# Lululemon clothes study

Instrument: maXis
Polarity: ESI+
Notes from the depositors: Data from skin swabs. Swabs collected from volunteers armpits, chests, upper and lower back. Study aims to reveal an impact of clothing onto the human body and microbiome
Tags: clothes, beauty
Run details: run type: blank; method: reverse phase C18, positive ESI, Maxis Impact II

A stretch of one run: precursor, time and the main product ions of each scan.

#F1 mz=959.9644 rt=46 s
m/z	I
566.960	143
767.176	104
769.931	130
818.175	169
825.952	110
825.998	123
957.983	130
959.967	999

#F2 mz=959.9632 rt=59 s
m/z	I
237.796	36
329.239	176
555.877	127
570.765	109
718.886	157
730.832	157
737.896	127
740.582	103
746.550	85
827.802	115
837.830	109
862.087	67
879.162	170
950.539	133
957.992	194
959.976	999

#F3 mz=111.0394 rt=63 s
m/z	I
81.520	248
82.610	76
88.020	227
88.449	124
90.521	269
98.512	138
99.532	999

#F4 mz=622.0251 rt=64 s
m/z	I
204.973	171
227.917	179
228.910	120
245.938	179
247.997	196
248.920	282
269.942	248
274.938	324
285.923	179
292.926	171
331.958	196
372.955	179
378.828	282
393.972	239
395.975	111
410.910	128
411.969	111
447.826	230
455.984	230
457.836	273
462.882	248
539.010	162
558.034	137
574.783	171
585.320	137
586.757	188
596.766	230
622.031	999

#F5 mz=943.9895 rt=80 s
m/z	I
215.161	24
321.945	81
584.319	24
600.733	77
610.908	146
677.992	49
706.775	126
712.983	41
715.213	41
724.649	53
762.370	97
813.711	49
917.777	45
940.027	45
943.997	999

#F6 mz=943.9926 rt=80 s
m/z	I
279.195	53
523.756	55
565.947	53
589.782	63
771.642	51
804.156	41
828.245	39
829.013	34
849.482	29
933.701	29
943.994	999

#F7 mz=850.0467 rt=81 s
m/z	I
212.912	146
234.919	138
253.961	138
256.968	146
260.007	161
292.940	138
319.929	207
359.922	200
392.015	154
393.183	123
409.955	115
451.958	138
477.826	146
543.955	146
563.959	138
635.838	146
655.594	77
656.175	161
668.733	138
675.991	123
703.164	223
789.026	177
799.110	207
808.003	999
808.075	138
809.005	292
809.991	138
850.050	400

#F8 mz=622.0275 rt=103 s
m/z	I
226.980	182
227.926	190
247.931	198
287.953	182
291.940	239
329.959	173
332.852	173
373.978	99
393.964	124
455.988	116
475.990	132
477.977	66
502.777	231
542.019	116
557.996	206
574.883	182
608.253	50
619.423	140
622.034	999

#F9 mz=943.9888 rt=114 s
m/z	I
377.193	31
457.039	34
650.737	51
657.945	31
698.276	97
769.976	34
789.992	39
790.043	51
830.669	41
843.784	77
864.398	56
870.592	51
933.602	22
943.994	999

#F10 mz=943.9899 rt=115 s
m/z	I
451.496	83
507.495	65
510.748	83
677.676	54
744.658	57
747.715	43
764.890	61
784.740	104
801.949	36
804.483	108
896.740	50
901.906	75
928.413	40
940.033	32
943.993	999

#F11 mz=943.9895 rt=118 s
m/z	I
439.333	78
518.990	42
568.722	75
640.763	60
675.283	75
677.982	60
730.892	60
748.821	51
773.761	90
808.017	69
832.962	18
843.727	63
876.750	45
878.331	51
902.175	69
925.242	30
929.561	39
943.995	999

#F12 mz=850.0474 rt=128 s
m/z	I
436.952	76
451.961	103
563.972	158
670.839	124
675.999	255
719.644	186
760.896	76
807.999	999
808.997	110
809.778	117
810.021	103
816.399	131
831.955	103
850.039	276

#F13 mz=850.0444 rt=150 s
m/z	I
230.927	145
236.965	407
249.889	145
265.916	324
328.965	158
357.926	193
361.870	131
392.006	138
411.888	158
466.797	145
542.005	200
543.968	172
585.431	165
594.685	138
624.280	131
655.975	227
666.714	262
675.997	138
697.719	152
708.804	179
759.265	165
796.352	152
799.103	158
807.901	200
808.003	999
808.685	172
809.012	310
850.038	400

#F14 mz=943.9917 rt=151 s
m/z	I
299.985	105
388.799	113
517.009	113
652.252	25
769.982	84
804.680	125
852.269	92
872.103	75
894.630	105
938.861	38
940.992	92
943.992	999

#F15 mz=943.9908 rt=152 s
m/z	I
175.973	18
442.507	134
488.801	85
510.752	70
638.652	64
720.083	46
723.861	79
748.919	40
785.794	40
788.219	116
793.870	76
809.772	43
882.650	61
927.751	21
934.710	58
940.380	79
942.024	27
943.995	999

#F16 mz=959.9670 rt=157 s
m/z	I
373.921	272
413.284	182
589.075	136
622.018	300
628.662	136
674.305	54
677.925	200
695.763	209
713.977	182
733.742	245
743.794	182
788.762	145
793.725	254
823.362	145
825.712	164
838.708	118
858.034	54
889.854	200
906.979	191
940.986	173
944.973	191
956.024	91
957.980	127
959.954	999

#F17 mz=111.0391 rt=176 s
m/z	I
82.095	200
87.005	719
102.041	120
108.960	999

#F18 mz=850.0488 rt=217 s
m/z	I
173.987	139
232.923	147
248.904	201
251.968	163
256.981	232
451.953	124
509.623	186
528.890	155
565.870	248
608.714	194
608.916	279
625.056	186
638.767	178
655.985	163
671.819	147
675.199	209
675.975	170
676.944	170
695.962	186
704.383	186
723.667	240
725.769	132
794.622	139
805.522	132
807.997	999
808.112	155
809.020	256
810.033	194

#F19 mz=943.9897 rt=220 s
m/z	I
140.065	92
288.921	61
459.892	103
552.736	57
601.294	57
663.771	57
665.615	111
677.966	54
687.436	107
716.758	42
751.674	57
812.620	122
842.570	57
877.363	73
881.674	54
893.047	65
901.960	80
944.001	999

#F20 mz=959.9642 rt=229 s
m/z	I
219.111	198
238.955	164
320.913	250
364.348	52
635.671	250
636.746	146
666.668	155
701.079	69
747.704	86
764.840	138
789.260	121
893.398	207
908.665	241
942.055	379
957.982	241
959.967	999

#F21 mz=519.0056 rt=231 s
m/z	I
150.970	165
209.938	47
222.885	189
228.916	181
241.901	205
267.119	118
285.876	102
298.924	157
301.837	157
319.961	134
368.977	236
371.215	110
395.484	291
400.808	157
402.868	181
403.692	212
420.868	252
453.966	118
454.926	157
463.370	291
473.963	134
498.491	275
500.266	150
500.828	142
504.010	134
507.503	999
509.965	181
516.498	94

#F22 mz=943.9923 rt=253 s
m/z	I
279.957	56
328.899	159
334.135	72
407.064	76
530.219	48
559.903	60
666.745	72
668.705	56
672.671	123
674.728	80
705.869	52
720.157	119
731.639	60
760.258	68
770.699	56
784.834	72
830.256	68
847.241	68
858.809	115
907.745	76
932.530	56
941.644	48
943.998	999

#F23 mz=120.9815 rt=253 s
m/z	I
84.960	999
86.105	71
102.971	259
104.006	285
120.982	241

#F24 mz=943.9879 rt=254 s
m/z	I
298.253	95
350.784	148
395.983	87
441.138	83
512.320	72
649.239	79
651.768	72
706.960	34
707.569	72
713.094	140
748.630	64
786.302	144
806.330	49
821.945	72
872.020	64
894.558	45
919.822	83
927.472	64
938.756	121
941.504	68
941.956	49
943.990	999

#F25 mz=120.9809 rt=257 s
m/z	I
84.960	999
88.022	330
102.967	339
120.978	161

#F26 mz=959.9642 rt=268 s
m/z	I
107.890	53
288.975	219
350.136	184
501.795	228
709.705	140
733.251	202
733.402	272
766.752	123
780.194	175
808.990	140
824.705	263
845.932	114
896.895	131
925.078	175
942.433	131
957.995	193
959.971	999

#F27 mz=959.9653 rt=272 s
m/z	I
104.926	49
568.260	262
638.164	262
725.957	172
762.297	156
782.320	205
785.576	213
787.654	172
805.064	156
845.584	90
857.946	221
869.623	98
872.655	213
877.763	123
957.975	147
959.967	999

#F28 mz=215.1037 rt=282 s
m/z	I
105.056	384
106.045	224
155.143	208
194.007	216
204.939	144
215.104	999

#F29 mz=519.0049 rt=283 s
m/z	I
247.944	283
301.920	203
330.971	300
334.798	230
375.328	318
377.459	221
395.481	999
395.896	212
395.987	265
409.813	203
410.862	168
429.933	354
432.928	168
467.982	221
475.816	230
480.484	221
480.816	407
480.995	195
481.908	407
485.473	221
498.451	256
498.488	239
498.992	336
507.502	362
508.522	248
514.888	336
516.516	177
517.300	195

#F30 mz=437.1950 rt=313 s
m/z	I
179.035	81
231.933	97
242.977	74
270.914	50
293.816	116
295.826	77
299.902	108
306.846	101
317.291	89
320.898	66
321.223	85
342.885	74
344.879	112
348.022	151
396.883	74
398.877	101
399.350	85
405.859	62
416.354	58
419.937	116
435.264	85
437.194	999

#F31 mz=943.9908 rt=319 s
m/z	I
211.065	117
247.036	81
463.002	81
626.606	54
687.593	67
727.665	81
728.450	130
764.378	158
813.052	77
828.955	85
886.578	67
891.673	77
893.988	81
941.298	50
941.512	67
943.993	999

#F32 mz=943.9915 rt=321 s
m/z	I
575.915	240
676.307	78
687.159	64
748.460	29
770.152	103
778.709	88
790.899	98
791.246	118
827.280	147
827.847	93
835.008	29
843.703	73
853.652	113
858.675	113
863.613	113
864.614	113
869.981	88
897.031	98
922.015	83
922.560	69
927.854	122
928.897	59
941.095	108
943.989	999

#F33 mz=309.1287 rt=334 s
m/z	I
95.085	174
167.147	52
215.906	226
281.899	217
290.904	252
297.950	235
307.143	217
307.195	156
309.132	999

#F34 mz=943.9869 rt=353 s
m/z	I
253.155	110
453.945	78
510.618	27
538.345	96
612.736	78
643.665	156
761.001	60
828.995	82
833.157	82
849.098	87
856.810	73
880.995	50
925.988	87
934.515	64
943.991	999

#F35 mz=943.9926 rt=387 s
m/z	I
200.031	177
227.130	114
542.326	34
567.103	131
571.194	103
619.691	68
663.628	126
751.635	91
782.460	63
791.667	114
821.067	74
821.112	154
825.592	80
829.631	126
849.661	148
902.953	97
924.582	63
928.589	131
941.615	51
943.994	999

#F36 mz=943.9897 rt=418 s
m/z	I
253.046	106
387.852	79
741.447	70
753.917	70
804.423	114
840.620	62
861.704	79
869.491	62
886.479	70
925.887	44
927.039	75
943.989	999

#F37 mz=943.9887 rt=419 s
m/z	I
80.940	86
226.947	132
309.279	182
566.211	27
654.669	91
765.896	123
806.578	64
814.646	64
829.629	91
838.394	32
855.211	54
905.118	123
929.030	141
943.990	999

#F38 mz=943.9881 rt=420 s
m/z	I
211.756	36
312.823	145
454.780	109
470.777	91
493.770	115
553.807	157
621.739	79
663.154	109
709.943	164
728.593	127
747.360	121
759.725	73
776.714	121
781.161	151
830.565	85
856.726	121
873.543	61
874.756	115
880.668	91
882.217	91
885.586	97
919.253	79
926.919	85
940.978	79
943.991	999

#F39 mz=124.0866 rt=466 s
m/z	I
124.087	999
124.111	159

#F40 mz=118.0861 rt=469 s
m/z	I
100.508	262
118.086	999

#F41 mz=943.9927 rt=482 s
m/z	I
159.153	161
175.165	46
261.103	161
269.827	146
444.759	161
509.686	108
543.021	108
588.577	108
721.045	123
745.880	85
913.792	146
943.989	999

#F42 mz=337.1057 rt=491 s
m/z	I
89.061	254
111.118	237
181.194	180
269.134	254
285.926	180
308.254	147
337.103	999

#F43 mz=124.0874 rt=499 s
m/z	I
123.090	133
123.962	164
124.036	133
124.086	999

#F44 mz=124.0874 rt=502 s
m/z	I
123.092	147
123.900	147
124.087	999
124.255	169
124.423	51

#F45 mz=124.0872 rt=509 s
m/z	I
81.804	28
124.086	999

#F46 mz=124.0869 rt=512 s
m/z	I
107.981	108
124.088	999

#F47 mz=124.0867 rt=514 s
m/z	I
83.057	107
124.087	999

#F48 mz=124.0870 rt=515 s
m/z	I
123.095	113
124.040	261
124.087	999

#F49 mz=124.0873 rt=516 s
m/z	I
121.961	106
124.087	999

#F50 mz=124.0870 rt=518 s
m/z	I
123.093	161
123.964	105
124.028	96
124.045	122
124.086	999
124.119	100

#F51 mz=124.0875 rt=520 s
m/z	I
123.054	71
123.083	125
123.931	71
123.975	96
124.042	71
124.088	999
